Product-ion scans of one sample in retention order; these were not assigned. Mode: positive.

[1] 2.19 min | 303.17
98.977 28
165.066 57
167.009 52
175.132 66
177.038 55
186.887 30
188.971 61
204.850 41
217.158 106
228.803 43
230.750 41
235.004 101
243.002 102
245.101 85
246.232 56
256.201 38
257.091 177
258.868 37
266.947 175
268.702 27
271.098 73
274.989 999
279.177 28
279.781 100
283.012 25
283.915 41
285.032 421
285.864 35

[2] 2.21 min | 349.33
174.973 121
177.056 67
180.918 99
201.106 108
214.984 115
221.024 68
233.069 185
235.145 123
251.233 84
261.204 658
269.229 90
273.011 117
277.012 188
279.162 104
280.738 481
291.156 140
302.780 208
303.881 69
305.224 735
311.182 85
312.766 233
317.295 144
318.939 111
321.169 124
321.937 67
325.023 110
325.858 172
330.917 999

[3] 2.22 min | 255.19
80.944 94
92.971 69
94.926 76
121.023 65
123.115 111
130.162 135
133.059 81
147.101 106
149.113 261
173.098 58
181.007 69
185.183 88
196.769 471
198.039 53
199.201 51
203.152 999
204.990 654
208.119 53
211.011 359
213.110 76
222.992 113
226.114 87
227.101 237
230.748 76
231.841 140
237.102 536
244.198 92
249.971 70

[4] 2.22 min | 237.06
86.903 108
90.895 203
103.020 149
110.857 93
123.015 120
130.959 632
141.084 207
147.079 388
149.020 215
153.049 130
155.150 423
175.150 99
176.851 459
177.926 165
179.128 265
180.013 183
181.037 201
190.969 519
193.038 152
195.226 139
200.994 272
203.203 768
208.834 276
213.807 690
217.811 143
219.052 999
228.035 145
231.172 267

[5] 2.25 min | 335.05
161.883 31
174.106 25
198.960 96
200.188 23
217.110 42
218.996 34
233.008 39
255.014 37
261.197 175
266.910 35
274.967 25
275.957 26
276.838 54
279.058 69
284.687 25
288.125 37
289.120 85
290.703 27
291.729 74
292.886 27
299.000 50
302.698 224
303.332 999
304.161 28
305.032 57
306.279 92
306.879 74
317.221 303

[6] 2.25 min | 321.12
175.143 46
184.179 57
189.116 36
191.090 70
203.111 43
205.056 48
215.952 38
218.214 40
229.178 39
232.883 63
240.993 35
243.096 61
250.076 45
252.941 75
257.157 80
261.006 131
262.136 212
262.931 49
274.888 67
275.862 53
276.934 51
284.986 127
289.201 100
292.123 53
292.768 149
297.122 73
298.043 60
302.986 999

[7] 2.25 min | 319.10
171.134 64
173.041 51
180.840 33
192.991 58
203.040 52
206.839 40
215.017 296
216.982 162
230.957 32
234.992 40
239.099 52
243.254 43
251.088 31
257.198 36
258.919 140
260.010 39
261.228 999
272.174 45
272.972 175
275.330 82
282.254 54
283.109 105
287.150 59
295.258 147
295.875 91
298.716 61
299.843 64
300.966 332

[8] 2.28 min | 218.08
80.957 59
95.938 71
97.953 999
115.124 68
121.088 69
127.916 61
130.078 100
134.067 82
136.077 214
136.960 64
153.959 84
155.012 63
156.149 141
163.914 325
172.150 104
174.124 149
175.134 74
182.079 186
183.043 402
186.241 153
190.232 220
194.149 85
194.808 169
199.998 721
201.149 74
201.911 59
202.946 87
205.932 136

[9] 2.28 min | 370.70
176.897 139
182.123 118
238.039 103
252.961 116
254.877 202
256.807 350
258.990 999
267.242 165
281.090 92
282.337 102
285.953 83
299.215 222
302.019 113
303.129 136
304.990 104
323.766 245
324.755 74
328.334 152
332.403 86
337.937 218
339.098 109
341.678 124
342.399 225
343.372 80
346.415 217
349.871 99
351.854 639
353.034 438

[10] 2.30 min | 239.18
81.045 65
83.919 999
88.863 221
90.962 78
104.966 62
119.021 103
123.015 125
151.183 83
160.896 88
163.059 470
167.137 64
175.038 82
176.960 209
178.093 90
179.175 133
180.903 512
182.997 57
185.073 69
193.014 136
195.206 138
202.254 79
203.083 144
206.921 158
211.016 241
215.751 404
220.917 931
222.085 89
226.872 93

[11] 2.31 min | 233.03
84.079 173
85.111 149
96.941 503
98.005 323
125.996 156
126.973 158
130.069 311
130.990 307
135.055 136
154.034 155
155.044 106
160.850 200
164.892 366
172.096 278
173.111 850
177.195 219
188.971 145
189.997 105
191.026 236
197.238 87
203.106 106
204.127 109
205.087 291
214.183 378
215.204 999
217.097 746
220.843 145
223.167 85

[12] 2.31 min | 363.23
159.078 42
173.225 39
215.109 91
217.121 139
227.034 275
231.163 303
235.028 55
243.194 97
245.123 42
259.255 148
261.107 183
265.202 89
275.029 579
275.801 51
287.338 77
294.817 146
303.196 76
305.328 999
316.977 150
319.263 696
325.025 63
333.907 108
334.880 50
339.188 115
339.943 48
343.963 54
345.115 200
351.151 56

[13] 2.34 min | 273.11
85.976 103
112.002 34
130.096 66
139.824 101
146.968 44
167.807 161
175.207 32
186.148 260
191.131 30
198.902 43
203.153 36
205.039 126
213.111 56
214.175 104
217.164 88
227.065 215
228.968 60
230.132 46
236.289 40
241.120 85
243.014 41
244.165 76
245.063 96
249.097 103
249.861 187
255.267 999
256.112 31
267.723 33

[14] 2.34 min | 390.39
197.145 332
221.892 312
243.182 297
256.266 305
260.965 349
273.865 212
278.893 664
293.109 285
305.314 576
315.287 352
318.901 412
320.252 242
322.109 430
330.002 233
331.265 656
333.081 548
340.213 226
343.989 999
345.878 930
353.712 517
357.814 396
362.092 727
363.016 718
363.870 464
365.737 460
370.742 493
372.018 471
373.080 438

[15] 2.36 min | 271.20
134.941 146
147.055 26
160.931 34
169.091 94
187.178 23
203.135 140
213.055 20
224.981 31
235.031 48
239.158 25
243.272 35
253.160 999
254.161 41
257.281 35

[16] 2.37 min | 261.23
85.905 237
107.048 31
132.086 999
134.869 87
157.093 30
167.072 51
173.007 797
175.084 39
177.010 104
180.992 59
184.856 46
186.893 43
192.980 88
196.782 32
197.970 105
199.103 62
201.202 58
214.836 178
216.996 52
219.055 35
222.799 48
224.112 31
229.035 142
233.038 143
237.810 143
242.997 458
244.075 324
251.150 44

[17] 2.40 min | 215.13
141.082 22
147.117 49
157.799 125
158.837 240
170.141 61
171.109 47
173.092 90
183.131 36
186.863 999
187.887 20
191.779 110
196.960 174

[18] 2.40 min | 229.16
104.913 91
109.075 79
116.078 70
130.148 95
138.966 107
147.057 391
149.131 103
151.019 686
155.177 123
157.055 64
161.062 380
165.091 65
167.115 77
169.147 91
171.154 129
173.006 345
183.078 377
184.854 99
186.946 58
187.849 162
193.110 251
195.072 100
197.057 79
205.160 130
205.798 387
211.139 999
212.254 130
214.147 94

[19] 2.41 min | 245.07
109.015 65
120.966 80
127.046 92
129.989 123
143.113 70
149.061 141
151.035 409
156.986 142
158.111 149
161.018 123
171.099 99
173.129 147
175.201 71
177.031 99
179.846 114
180.990 218
182.795 65
185.077 135
189.145 78
201.221 311
203.195 95
213.155 313
221.225 160
221.878 280
227.138 999
228.062 68
230.925 118
232.817 153

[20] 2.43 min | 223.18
88.966 39
96.955 172
108.850 69
117.146 49
123.149 63
125.093 127
132.999 97
134.984 106
139.049 123
144.984 54
148.997 106
150.913 40
152.987 83
158.946 46
161.061 54
163.034 209
164.966 586
166.795 107
176.912 513
180.015 71
180.963 88
181.980 147
184.964 126
187.131 116
195.123 319
200.122 121
204.988 999
216.810 40

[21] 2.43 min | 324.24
136.963 38
166.023 39
176.089 33
186.946 90
192.069 245
200.902 46
206.070 82
208.063 45
222.031 43
226.974 49
246.198 31
252.118 77
260.145 59
265.851 88
270.155 275
277.888 240
278.900 103
280.125 44
282.955 126
288.168 216
295.325 183
296.298 149
300.178 223
305.991 999
307.267 166
309.198 43
317.100 59
320.914 35

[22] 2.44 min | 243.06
107.064 85
109.061 294
135.013 81
139.068 347
151.125 111
153.020 298
166.902 415
168.061 124
170.999 508
175.009 112
184.090 329
185.008 176
193.123 126
197.103 285
198.232 76
201.002 210
206.150 233
211.110 212
213.239 127
214.752 693
217.013 133
225.009 999
226.289 256
229.040 116
232.051 219
234.254 92
237.259 91
237.897 121

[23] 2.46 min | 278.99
147.044 27
148.998 274
164.891 41
166.908 31
201.068 53
204.072 112
204.761 999
213.184 20
219.016 45
232.165 27
233.013 46
234.933 52
243.073 47
244.217 30
260.010 59
261.037 125
268.723 21

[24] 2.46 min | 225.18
95.084 42
98.996 30
107.056 22
108.986 28
111.105 29
118.971 22
123.043 30
124.957 22
137.095 56
141.114 25
147.021 61
153.168 42
155.190 49
162.936 61
164.863 139
167.063 70
169.101 31
175.164 26
183.169 41
184.059 23
189.064 136
193.171 28
194.768 31
197.060 167
201.047 92
201.798 230
207.116 999
207.963 28

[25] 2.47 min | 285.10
149.140 69
158.912 65
160.915 51
163.116 49
164.913 57
169.050 302
175.063 48
184.063 39
195.204 39
201.046 95
203.115 94
211.031 63
223.016 229
231.054 88
239.088 187
242.290 43
243.067 95
247.145 55
248.997 210
252.923 163
255.187 41
260.844 80
261.726 186
267.042 999
268.067 68
270.724 69
272.268 57
274.082 90

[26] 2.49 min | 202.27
86.994 206
87.957 106
102.013 22
114.140 66
115.018 999
130.091 24
132.025 632
142.069 56
146.038 23
155.990 174
156.870 28
159.011 99
159.982 30
170.013 20
174.149 247
178.811 74
181.972 32
183.998 187
184.972 48

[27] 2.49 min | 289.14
111.117 51
119.044 45
123.086 68
147.020 77
159.025 101
160.984 74
163.102 61
172.992 42
175.134 105
176.872 101
189.228 49
191.089 60
201.114 131
215.117 133
217.113 196
220.785 326
228.975 172
232.190 49
235.297 52
243.027 225
244.931 48
250.900 43
253.214 62
259.116 88
260.767 166
265.058 51
265.736 155
271.252 999

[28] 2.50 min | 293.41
100.970 73
156.897 66
163.157 105
166.849 70
174.896 54
177.075 194
178.896 93
180.860 97
193.050 83
219.035 61
221.011 131
223.232 66
224.786 96
229.046 126
231.122 96
233.278 111
235.166 158
246.929 232
248.011 100
249.065 164
257.135 165
260.843 92
263.063 202
270.773 215
275.076 999
276.815 80
278.265 59
284.092 60

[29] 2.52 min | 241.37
81.077 67
82.986 90
92.937 63
95.017 90
98.867 77
104.934 90
121.087 124
123.104 175
134.935 101
137.159 119
144.963 71
161.122 80
163.204 276
164.983 134
174.804 287
181.156 352
187.170 69
195.080 115
197.068 91
198.924 165
205.231 476
209.124 296
211.235 103
212.847 325
213.917 131
222.878 999
224.093 321
225.211 154

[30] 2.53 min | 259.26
173.174 24
175.165 151
186.907 46
191.030 48
199.139 27
200.061 35
202.767 29
213.088 64
215.071 32
223.040 56
231.034 999
235.202 36
235.805 78
241.127 94
257.010 22

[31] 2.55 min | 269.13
109.136 47
135.136 26
145.092 33
147.133 71
163.157 32
170.050 32
177.223 79
181.089 50
184.896 40
191.169 37
193.028 61
199.182 114
203.130 73
208.951 49
211.185 29
215.006 39
217.094 89
219.172 119
223.044 89
225.160 60
227.183 59
233.186 116
236.958 55
240.971 76
242.924 38
245.799 45
250.942 999
257.156 41

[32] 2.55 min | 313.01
91.006 186
114.964 62
149.021 999
176.911 193
183.170 66
194.209 67
195.155 77
195.992 63
220.925 77
222.129 60
237.059 86
238.283 391
239.194 133
244.734 138
253.058 76
266.987 427
268.807 63
277.033 62
281.084 75
283.111 67
284.279 232
284.896 75
288.914 78
294.283 193
295.064 380
298.232 69
303.786 129
305.169 86

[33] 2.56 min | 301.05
158.986 60
161.037 49
164.809 253
175.199 243
177.050 76
184.021 76
189.189 60
199.141 67
202.254 52
208.210 52
212.939 43
219.249 56
232.932 485
241.135 65
243.004 240
244.994 310
252.093 42
254.745 509
257.113 161
259.206 126
265.047 129
267.846 53
269.158 123
270.962 57
272.129 286
273.044 126
283.119 999
290.308 43

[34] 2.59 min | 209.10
83.017 109
103.111 169
106.097 64
109.086 52
119.081 61
121.115 79
124.085 64
127.106 90
129.166 166
130.087 72
136.978 60
139.034 433
148.072 379
151.036 144
153.072 116
163.142 246
165.050 111
165.841 59
167.050 576
173.099 108
175.051 49
178.918 49
181.046 223
191.068 999
194.128 50
202.156 51
202.871 103
203.835 89

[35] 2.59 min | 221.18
80.951 203
90.945 331
106.963 87
121.013 61
123.076 59
133.128 55
136.979 56
138.970 67
143.091 82
151.021 94
159.106 70
160.891 296
162.029 142
163.098 209
164.192 88
165.017 86
177.168 84
178.919 236
184.985 288
189.113 70
190.832 104
194.232 57
203.096 999
204.226 121
205.821 94
210.077 81
211.887 50
215.822 74

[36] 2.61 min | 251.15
117.113 73
121.081 30
132.904 37
138.985 40
157.017 37
159.046 124
161.079 32
166.997 33
171.197 29
173.133 32
174.863 151
176.851 157
179.053 43
187.032 47
191.114 179
193.175 254
197.977 33
199.042 33
201.195 999
205.151 200
207.089 222
209.180 65
215.105 197
218.851 43
222.282 33
223.010 213
233.052 597
246.275 29

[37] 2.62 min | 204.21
95.037 321
96.084 203
106.146 96
107.950 91
119.876 154
120.864 94
121.915 203
124.004 118
130.076 111
132.927 112
134.105 635
144.051 141
145.030 92
147.081 884
148.173 611
149.843 128
157.896 231
159.858 266
161.178 147
162.191 459
163.082 160
167.074 110
172.065 238
175.788 999
186.012 612
187.051 322
189.015 616
192.775 98

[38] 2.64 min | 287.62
109.087 67
124.916 116
149.175 81
160.968 133
173.175 80
174.817 388
187.038 69
189.036 93
192.995 161
200.023 134
201.076 168
203.185 80
211.231 193
212.976 287
215.149 72
223.192 70
224.995 305
229.265 138
231.099 191
236.996 75
240.995 279
244.745 142
250.888 295
258.807 101
263.718 256
269.236 999
270.197 210
284.953 74

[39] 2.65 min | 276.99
106.884 148
144.970 135
164.899 150
177.070 102
204.145 162
205.022 98
207.266 146
218.183 141
219.092 110
219.819 159
229.792 189
231.085 236
233.211 109
234.054 249
235.076 400
240.008 151
240.844 108
248.108 419
248.864 999
253.861 235
257.994 444
259.018 839
260.789 138
262.815 138
265.181 136
267.039 157
271.004 109
274.917 158

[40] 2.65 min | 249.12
118.958 128
121.140 93
133.008 243
151.014 91
153.195 89
159.173 132
161.169 236
165.044 98
167.184 89
180.981 194
189.104 551
191.064 460
193.011 367
197.766 96
203.107 999
205.098 337
205.971 87
206.904 138
211.218 133
212.914 136
215.132 96
218.866 229
220.805 477
230.844 919
232.058 116
241.871 116
242.763 74
243.796 111

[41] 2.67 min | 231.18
83.925 323
85.061 94
86.069 43
97.900 999
99.009 329
125.951 591
128.063 80
129.983 821
130.997 43
140.896 404
144.167 37
145.120 40
154.097 243
161.122 73
162.859 57
171.035 53
172.050 820
172.989 48
175.073 79
185.058 99
186.852 282
188.993 237
190.014 71
193.047 62
195.046 64
202.172 40
203.035 220
213.225 347

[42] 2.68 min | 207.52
81.025 83
89.076 225
105.048 104
109.005 69
111.065 76
121.044 47
123.139 111
126.869 53
130.896 67
133.048 662
137.079 67
145.004 325
146.922 157
148.091 153
149.117 309
151.015 966
161.141 205
163.185 144
163.924 116
164.866 156
165.906 67
171.143 60
179.974 114
184.020 53
184.945 284
188.989 999
190.058 229
200.980 48

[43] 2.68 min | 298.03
106.002 58
124.999 80
158.851 82
160.940 61
165.025 57
180.981 105
184.063 54
197.089 63
201.110 66
209.922 102
223.196 120
224.085 59
238.231 209
239.129 68
260.748 80
262.233 78
266.802 53
269.247 276
270.238 285
271.725 55
275.060 384
276.751 74
279.187 999
280.176 444
281.084 317
285.898 72
294.286 70
296.029 116

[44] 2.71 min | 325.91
147.051 162
164.844 137
189.020 415
193.898 153
197.130 98
206.004 128
211.897 89
230.097 246
239.288 96
241.188 96
263.075 110
271.150 101
278.794 218
281.268 134
283.123 94
285.683 91
286.798 99
288.181 117
289.070 303
296.130 93
296.983 317
297.866 109
301.186 104
302.176 237
302.792 184
306.989 999
308.077 591
318.899 112

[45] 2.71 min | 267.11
83.985 64
94.957 67
108.990 124
133.059 60
146.943 171
161.020 103
173.097 157
175.218 117
177.058 115
179.206 94
187.050 160
189.145 109
193.170 153
207.089 276
208.997 270
211.181 224
217.044 599
221.226 194
223.148 75
231.169 214
235.240 117
240.895 84
243.139 202
243.798 179
248.029 66
249.092 999
251.997 70
254.779 97

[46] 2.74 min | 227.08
80.951 55
90.908 199
95.022 46
109.071 40
111.116 38
121.093 72
125.041 37
126.979 37
132.994 41
135.081 83
138.954 72
149.194 82
152.972 138
155.001 67
157.072 141
158.998 902
163.098 112
164.983 121
167.216 63
168.985 71
175.043 202
177.144 45
181.100 450
191.209 267
198.999 564
209.011 999
214.820 42
220.249 46

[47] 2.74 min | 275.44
81.046 73
88.935 34
101.054 41
133.073 34
149.104 73
150.873 48
177.018 125
179.154 42
205.091 101
209.029 44
215.199 47
217.224 283
218.273 121
219.035 102
219.896 61
228.940 312
230.227 39
231.850 68
233.827 83
243.018 95
248.225 95
251.019 31
251.889 167
252.806 184
257.047 999
257.911 86
271.923 48
273.750 43

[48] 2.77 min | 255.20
81.000 87
95.118 71
105.114 39
108.980 54
121.087 79
123.148 44
130.151 89
135.096 64
149.120 166
161.114 71
177.087 45
181.118 48
183.084 30
193.002 40
197.146 86
198.980 78
203.092 999
205.199 419
208.765 46
211.128 199
217.187 35
218.854 101
222.871 59
231.739 176
237.205 413
240.104 31
244.028 37
248.954 34

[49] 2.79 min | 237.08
90.913 133
103.033 95
119.090 62
131.049 472
133.135 79
147.079 151
149.090 98
155.110 310
159.114 62
161.119 108
162.977 150
175.050 115
177.025 135
178.216 66
179.137 219
179.966 96
181.140 52
186.945 85
190.969 311
193.132 136
195.130 144
198.992 139
201.183 159
203.098 530
213.788 999
218.228 123
219.128 528
231.813 165

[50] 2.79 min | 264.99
95.076 167
106.905 188
108.975 351
119.102 221
123.139 378
129.089 216
134.972 699
149.044 583
179.129 412
190.241 160
193.170 278
194.205 999
195.052 303
200.965 185
205.197 664
206.177 327
206.992 419
217.832 343
221.105 430
223.012 148
226.799 225
229.171 325
236.052 257
236.740 162
241.729 371
245.962 844
247.119 612
256.176 166

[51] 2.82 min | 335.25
134.946 90
173.112 243
189.117 197
195.058 115
198.799 108
214.857 151
232.293 120
233.120 76
249.941 75
258.738 174
259.793 102
267.104 255
268.200 111
275.219 149
276.000 233
289.215 300
297.183 185
299.256 383
303.142 198
305.371 103
306.052 107
306.910 130
313.332 181
315.981 118
317.027 999
318.266 222
319.213 118
329.387 107

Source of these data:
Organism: Okeania hirsuta
Dataset: Cyanobacteria, Okeania hirsuta
Accession: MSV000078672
